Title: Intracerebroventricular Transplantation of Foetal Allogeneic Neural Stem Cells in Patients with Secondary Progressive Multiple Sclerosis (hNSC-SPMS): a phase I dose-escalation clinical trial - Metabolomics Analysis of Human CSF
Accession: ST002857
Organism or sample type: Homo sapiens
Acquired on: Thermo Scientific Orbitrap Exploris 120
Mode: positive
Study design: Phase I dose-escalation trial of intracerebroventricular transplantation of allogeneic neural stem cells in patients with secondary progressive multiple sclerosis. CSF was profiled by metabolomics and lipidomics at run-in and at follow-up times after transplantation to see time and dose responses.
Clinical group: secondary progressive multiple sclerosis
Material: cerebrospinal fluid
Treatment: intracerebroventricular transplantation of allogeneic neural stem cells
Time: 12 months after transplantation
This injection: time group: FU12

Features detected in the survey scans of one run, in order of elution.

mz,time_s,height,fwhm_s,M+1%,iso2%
197.1285,108,2.3e5,1,-,-
158.0964,108,1.7e5,1,-,-
275.8888,108,1.6e5,11,-,-
110.5219,108,1.4e5,3,-,-
172.0402,108,1.4e5,1,-,-
190.9793,108,1.3e5,36,-,-
160.0968,108,1.1e5,1,-,-
227.9828,108,8.6e4,6,-,-
114.0915,108,5.5e4,2,-,-
187.0964,108,4.8e4,18,-,-
213.1597,108,4.5e4,2,-,-
158.9860,108,4.3e4,7,-,-
154.0863,108,4.0e4,4,-,-
112.0181,108,7.2e5,7,-,-
183.0992,108,4.4e5,1,-,-
102.0341,108,3.1e5,4,-,-
94.0452,108,2.3e5,6,-,-
344.2280,108,2.1e5,1,-,-
303.9993,108,2.1e5,1,-,-
349.1834,108,1.8e5,1,-,-
143.1067,108,1.4e5,1,-,-
559.1316,108,1.3e5,9,39,31
225.1097,108,8.2e4,2,-,-
222.1126,108,7.4e4,2,-,-
633.1506,108,6.7e4,6,59,-
346.1973,108,5.6e4,1,-,-
270.9099,108,5.4e4,1,-,-
227.1252,108,4.9e4,2,-,-
112.5198,108,4.8e4,1,-,-
172.0968,108,4.5e4,3,-,-
130.1592,108,7.4e5,2,9,-
246.1700,108,6.8e5,1,-,-
111.5193,108,2.5e5,8,-,-
744.5897,108,1.7e5,2,-,-
819.0476,108,1.7e5,1,-,-
744.6804,108,1.7e5,1,-,-
111.5221,108,1.5e5,7,-,-
744.4982,108,1.3e5,1,-,-
819.2486,108,1.2e5,1,-,-
263.1391,108,1.0e5,1,-,-
201.1105,108,4.9e4,2,-,-
903.2219,109,1.6e5,1,-,-
291.3781,109,5.7e4,4,-,-
830.3554,109,1.4e5,1,-,-
835.8577,109,6.7e5,1,-,-
837.0444,109,2.4e5,1,-,-
787.8653,109,2.3e5,1,41,-
787.6302,109,2.0e5,1,76,-
957.4061,109,1.9e5,1,28,-
837.9196,109,1.7e5,1,82,-
838.8564,109,1.7e5,1,-,-
956.6918,109,1.6e5,2,-,-
957.5493,109,1.4e5,1,87,-
894.9142,109,1.4e5,1,-,-
838.2318,109,1.2e5,1,50,-
893.4449,109,1.1e5,1,-,-
837.2961,109,1.1e5,1,133,-
838.7936,109,1.1e5,1,-,-
789.4537,109,9.4e4,1,-,-
958.7631,109,9.2e4,1,-,-
895.0463,109,8.2e4,1,-,-
954.4776,109,8.0e4,1,-,-
958.6924,109,7.9e4,2,-,-
956.9069,109,7.9e4,1,-,-
788.1008,109,7.8e4,1,-,-
788.8067,109,7.8e4,2,-,-
957.9066,109,7.7e4,2,68,-
955.9761,109,7.5e4,1,-,-
789.5119,109,6.8e4,1,-,-
958.9744,109,6.1e4,1,-,-
744.9840,109,5.6e4,1,-,-
934.6842,109,5.6e4,2,-,-
789.7466,109,4.9e4,1,-,-
838.4859,109,4.0e4,1,-,-
838.9819,109,1.4e5,1,-,-
839.1665,109,6.3e4,1,-,-
414.1589,109,6.0e4,1,-,-
100.5102,110,3.6e5,5,-,-
90.5070,110,2.8e5,6,-,-
266.8836,110,1.5e5,3,-,-
737.6211,110,9.3e4,1,-,-
737.8438,110,9.2e4,1,-,-
270.9100,110,6.7e4,1,-,-
283.3704,110,5.7e4,3,-,-
215.1254,110,5.3e5,1,-,-
149.9561,110,4.9e5,8,-,-
100.0114,110,3.4e5,5,-,-
82.5371,110,3.1e5,5,-,-
114.0915,110,1.6e5,2,-,-
90.0084,110,1.1e5,3,-,-
227.9829,110,9.2e4,3,-,-
302.8861,110,6.5e4,1,-,-
186.9563,111,7.4e5,2,-,-
331.2844,111,6.6e5,17,-,-
199.9879,111,4.9e5,3,-,-
211.1304,111,4.8e5,1,-,-
303.8838,111,4.5e5,3,-,-
163.0390,111,4.1e5,1,-,-
145.0496,111,4.0e5,9,-,-
171.9930,111,3.5e5,3,-,-
176.9719,111,3.5e5,2,-,-
271.2268,111,2.7e5,16,-,-
171.1380,111,2.3e5,1,-,-
292.3758,111,2.2e5,5,-,-
181.0720,111,2.0e5,7,-,-
115.0755,111,1.6e5,2,-,-
275.8888,111,1.5e5,3,-,-
130.1591,111,1.5e5,7,-,-
157.0836,111,1.4e5,2,-,-
148.9770,111,1.4e5,2,-,-
156.9660,111,1.3e5,3,-,-
359.3156,111,1.3e5,20,-,-
130.9665,111,1.3e5,3,-,-
158.0029,111,1.2e5,4,-,-
253.1409,111,1.1e5,3,-,-
829.5713,111,1.0e5,1,-,-
204.9668,111,7.4e4,2,-,-
553.3199,111,4.4e5,1,-,-
363.2378,111,4.1e5,1,-,-
110.5219,111,3.9e5,2,-,-
95.0606,111,3.5e5,4,-,-
170.1176,111,2.9e5,1,-,-
127.0391,111,2.7e5,9,-,-
100.0759,111,2.3e5,16,-,-
99.0138,111,2.1e5,2,-,-
170.4693,111,1.8e5,4,-,-
156.1019,111,1.8e5,1,-,-
459.2568,111,1.6e5,1,-,-
144.0656,111,1.6e5,14,-,-
121.0649,111,1.5e5,6,-,-
283.1878,111,9.8e4,2,-,-
218.0789,111,9.8e4,1,-,-
137.9876,111,8.5e4,4,-,-
87.0041,111,7.1e4,2,-,-
114.9717,111,6.7e4,2,-,-
737.9555,111,6.1e4,1,-,-
153.0910,111,5.9e4,8,-,-
385.2198,111,5.6e5,1,-,-
213.1418,111,5.5e5,2,-,-
90.5260,111,4.0e5,4,-,-
313.2738,111,3.5e5,17,20,-
269.1723,111,3.0e5,1,-,-
269.2112,111,1.5e5,17,-,-
297.2425,111,1.2e5,17,-,-
255.1565,111,1.1e5,3,-,-
256.2635,111,1.1e5,16,-,-
141.0911,111,1.1e5,3,-,-
192.9763,111,9.5e4,5,-,-
267.1199,111,8.8e4,1,-,-
103.5078,111,7.2e4,6,-,-
93.5040,111,6.7e4,2,-,-
98.0137,111,1.8e5,10,-,-
115.9643,111,1.5e5,7,-,-
91.0060,111,1.0e5,5,-,-
157.9885,111,8.7e4,6,-,-
906.7665,111,6.9e4,2,-,-
155.0703,111,6.5e4,2,-,-
209.1285,112,3.7e5,3,-,-
102.0341,112,3.5e5,6,-,-
190.9794,112,1.7e5,5,-,-
102.0552,112,1.7e5,10,-,-
283.2632,112,1.2e5,15,-,-
128.0707,112,1.1e5,10,-,-
102.5094,112,1.0e5,8,-,-
147.0309,112,6.8e4,4,-,-
99.0138,112,2.6e5,4,-,-
257.1681,112,1.7e5,2,-,-
303.0584,112,1.6e5,5,-,-
299.2581,112,1.6e5,16,-,-
332.2877,112,1.4e5,18,-,-
84.0809,112,1.2e5,7,-,-
174.1125,112,8.8e4,1,-,-
562.3800,112,5.0e5,1,-,-
567.3356,112,4.3e5,1,-,-
520.3400,112,3.6e5,4,31,-
301.1159,112,3.1e5,1,-,-
119.0857,112,3.1e5,12,-,-
114.0664,112,1.1e5,20,-,-
169.1223,112,9.2e4,4,-,-
112.5198,112,8.1e4,5,-,-
448.2906,112,8.0e4,6,-,-
73.5318,112,7.7e4,4,-,-
566.3219,112,6.7e4,4,-,-
329.1596,113,5.7e5,15,-,-
111.5193,113,3.9e5,9,-,-
611.3617,113,3.7e5,1,-,-
94.0452,113,3.2e5,10,-,-
84.0445,113,2.8e5,10,-,-
655.3879,113,2.7e5,1,-,-
321.1310,113,2.7e5,1,-,-
343.2116,113,2.5e5,15,-,-
380.7369,113,2.0e5,1,-,-
299.1491,113,1.3e5,1,-,-
149.9530,113,1.2e5,5,-,-
253.2162,113,1.1e5,13,-,-
110.0602,113,1.1e5,2,-,-
273.0969,113,9.5e4,11,-,-
99.0123,113,9.1e4,6,-,-
136.0619,113,8.0e4,3,-,-
115.0391,113,5.4e4,1,-,-
149.1173,113,6.4e5,1,-,-
352.0727,113,1.9e5,1,-,-
126.0551,113,1.2e5,5,-,-
124.0394,113,1.0e5,4,-,-
283.1151,113,8.5e4,2,-,-
194.9751,113,6.3e4,7,-,-
115.0158,113,5.4e4,7,-,-
143.1067,113,5.2e4,5,-,-
544.3401,113,4.4e5,4,32,-
197.1285,113,3.3e5,2,-,-
441.2460,113,2.9e5,1,24,-
170.0964,113,1.4e5,17,-,-
341.1571,113,1.2e5,1,-,-
862.9784,113,1.0e5,2,-,-
167.1067,113,8.5e4,6,-,-
200.9723,113,7.2e4,10,-,-
116.1072,113,6.9e4,2,-,-
143.0340,113,6.6e4,10,-,-
185.0808,113,6.0e4,7,-,-
237.2213,113,5.4e4,8,-,-
76.0393,113,5.0e4,3,-,-
194.1151,113,3.6e5,1,-,-
131.9743,113,1.8e5,11,-,-
172.1332,113,1.7e5,2,-,-
165.0910,113,1.2e5,1,-,-
208.0968,113,1.0e5,1,-,-
330.1629,113,9.4e4,15,-,-
152.0473,113,9.2e4,8,-,-
132.1020,113,8.9e4,12,-,-
411.0938,113,8.2e4,4,-,-
111.0393,113,5.2e4,3,-,-
215.1253,114,5.3e5,1,-,-
89.0084,114,1.4e5,12,-,-
281.1721,114,1.0e5,4,-,-
265.1045,114,9.5e4,4,-,-
269.1377,114,9.0e4,2,-,-
155.0703,114,7.1e4,2,-,-
217.1798,114,7.1e4,2,-,-
179.1067,114,4.0e4,5,-,-
273.1673,114,3.6e5,1,-,-
581.3511,114,2.9e5,1,-,-
576.3957,114,2.4e5,1,-,-
251.1854,114,1.0e5,1,-,-
225.1124,114,5.8e4,2,-,-
122.5473,114,4.8e4,2,-,-
625.3775,114,3.2e5,1,37,-
387.7447,114,2.9e5,1,-,-
669.4038,114,2.6e5,1,-,-
409.7579,114,2.5e5,1,-,-
620.4220,114,2.5e5,1,-,-
431.7709,114,2.2e5,1,-,-
664.4484,114,2.2e5,1,-,-
390.2224,114,1.9e5,1,-,-
368.2093,114,1.9e5,1,-,-
713.4299,114,1.3e5,1,-,-
708.4746,114,1.3e5,1,-,-
453.7842,114,1.2e5,1,-,-
109.1014,114,1.2e5,2,-,-
112.5279,114,9.4e4,12,-,-
311.1465,114,8.0e4,3,-,-
126.9721,114,7.9e4,11,-,-
93.5040,114,7.9e4,5,-,-
766.9805,114,5.8e4,2,-,-
104.5072,114,4.3e4,1,-,-
153.1274,114,1.2e5,1,-,-
114.0173,114,9.2e4,6,-,-
211.1313,114,6.4e4,2,-,-
125.0962,114,4.0e4,2,-,-
246.2428,115,7.5e5,1,-,-
175.0341,115,4.4e5,3,-,-
137.1326,115,2.3e5,1,-,-
361.2222,115,2.3e5,15,-,-
445.2775,115,1.3e5,1,-,-
235.0940,115,6.8e4,2,-,-
311.0092,115,6.3e4,2,-,-
227.1642,115,6.1e4,4,-,-
285.1305,115,5.2e4,1,-,-
309.1309,115,4.7e4,7,-,-
253.1044,115,3.9e4,1,-,-
140.0683,115,4.3e5,10,-,-
441.2461,115,2.9e5,1,-,-
554.1762,115,2.5e5,6,44,27
629.1955,115,2.0e5,4,-,-
247.1441,115,9.1e4,1,-,-
285.2031,115,6.4e4,2,-,-
113.0711,115,4.7e4,2,-,-
151.0754,115,4.6e4,3,-,-
194.0300,115,3.2e5,1,-,-
111.5221,115,2.0e5,12,-,-
314.2327,115,1.0e5,1,-,-
283.1877,115,1.0e5,1,-,-
293.1359,115,6.2e4,6,-,-
339.1416,115,5.4e4,4,-,-
243.1955,115,4.0e4,5,-,-
171.0139,116,3.3e5,1,-,-
460.7919,116,1.6e5,1,-,-
441.2564,116,1.2e5,1,-,-
291.1957,116,1.1e5,1,-,-
271.1150,116,7.5e4,2,-,-
337.1623,116,5.9e4,10,-,-
138.0550,116,5.5e4,1,-,-
205.0971,116,4.8e4,1,-,-
309.1674,116,4.0e4,8,-,-
153.0546,116,3.1e5,1,-,-
367.2091,116,2.8e5,2,-,-
267.1566,116,2.7e5,2,-,-
265.0355,116,1.9e5,1,-,-
394.7525,116,1.8e5,1,-,-
127.1119,116,1.3e5,4,-,-
683.4192,116,1.2e5,1,-,-
386.2393,116,9.5e4,1,-,-
353.1571,116,9.3e4,2,-,-
145.1223,116,7.8e4,4,-,-
419.2746,116,7.4e4,1,-,-
223.0938,116,5.1e4,3,-,-
272.2302,116,5.1e4,8,-,-
277.1046,116,4.9e4,3,-,-
119.5231,116,4.6e4,8,-,-
199.0966,116,4.0e4,3,-,-
345.2272,116,3.3e5,1,-,-
158.0634,116,2.7e5,1,-,-
287.0174,116,1.9e5,2,-,-
131.5336,116,1.9e5,16,-,-
88.5092,116,1.8e5,13,-,-
90.0085,116,1.6e5,5,-,-
239.1616,116,1.4e5,2,-,-
634.4377,116,1.2e5,1,-,-
225.0429,116,9.5e4,3,-,-
590.4115,116,9.3e4,1,-,-
269.1386,116,8.1e4,10,-,-
187.1328,116,5.1e4,2,-,-
197.1169,116,4.5e4,4,-,-
365.1572,116,4.3e4,2,-,-
193.1223,116,4.0e4,3,-,-
369.3516,116,3.9e4,9,-,-
302.0201,116,7.2e5,1,-,-
386.0152,116,6.2e5,1,-,-
158.9641,116,6.1e5,1,-,-
191.0710,116,4.5e5,1,-,-
633.1506,116,4.3e5,16,-,-
159.9692,116,3.9e5,1,-,-
223.9884,116,3.6e5,18,-,-
166.1121,116,3.6e5,1,-,-
135.0030,116,2.8e5,1,-,-
151.0242,116,2.6e5,1,-,-
172.9563,116,2.5e5,8,-,-
199.1693,116,2.5e5,1,-,-
80.9479,116,2.1e5,2,-,-
283.0305,116,1.9e5,2,-,-
180.9898,116,1.6e5,1,-,-
113.0169,116,1.5e5,11,-,-
205.0708,116,1.4e5,1,-,-
341.0335,116,1.4e5,2,-,-
270.9777,116,1.3e5,1,-,-
185.9834,116,1.2e5,1,-,-
186.9809,116,1.2e5,1,-,-
174.9534,116,1.1e5,2,-,-
139.9880,116,1.0e5,10,-,-
181.9883,116,9.9e4,1,-,-
112.5198,116,9.8e4,4,-,-
132.5313,116,9.0e4,9,-,-
183.9875,116,8.0e4,3,-,-
116.5243,116,6.9e4,5,-,-
139.9633,116,6.5e4,2,-,-
128.1071,116,5.9e4,5,-,-
162.9070,116,5.6e4,8,-,-
224.9885,116,4.2e4,3,-,-
151.1118,116,4.2e4,2,-,-
150.0445,117,6.4e5,1,-,-
169.0347,117,4.5e5,1,-,-
192.0507,117,3.2e5,1,-,-
207.0867,117,1.8e5,1,-,-
279.1203,117,1.7e5,2,-,-
195.9934,117,1.4e5,14,-,-
110.5188,117,1.2e5,11,-,-
707.1697,117,1.2e5,12,55,38
174.0401,117,1.1e5,1,-,-
667.1769,117,9.1e4,22,-,-
147.0764,117,7.1e4,12,-,-
259.1541,117,6.2e4,9,-,-
130.0500,117,6.0e4,9,-,-
208.1317,117,5.8e4,2,-,-
187.1264,117,5.5e4,12,-,-
76.0393,117,4.7e4,4,-,-
279.2318,117,4.2e4,13,-,-
115.0391,117,4.2e4,5,-,-
109.0226,117,4.1e5,15,-,-
97.5145,117,2.6e5,14,-,-
123.9645,117,1.8e5,15,-,-
331.2092,117,1.6e5,1,-,-
77.9988,117,1.4e5,12,-,-
112.9670,117,5.2e4,7,-,-
327.2530,117,5.1e4,13,-,-
362.2255,117,5.1e4,7,-,-
239.1278,117,5.0e4,4,-,-
227.1279,117,4.7e4,7,-,-
158.0812,117,4.6e4,6,-,-
101.0963,117,4.4e4,6,-,-
108.0230,117,4.2e4,3,-,-
426.2181,117,3.1e5,21,-,-
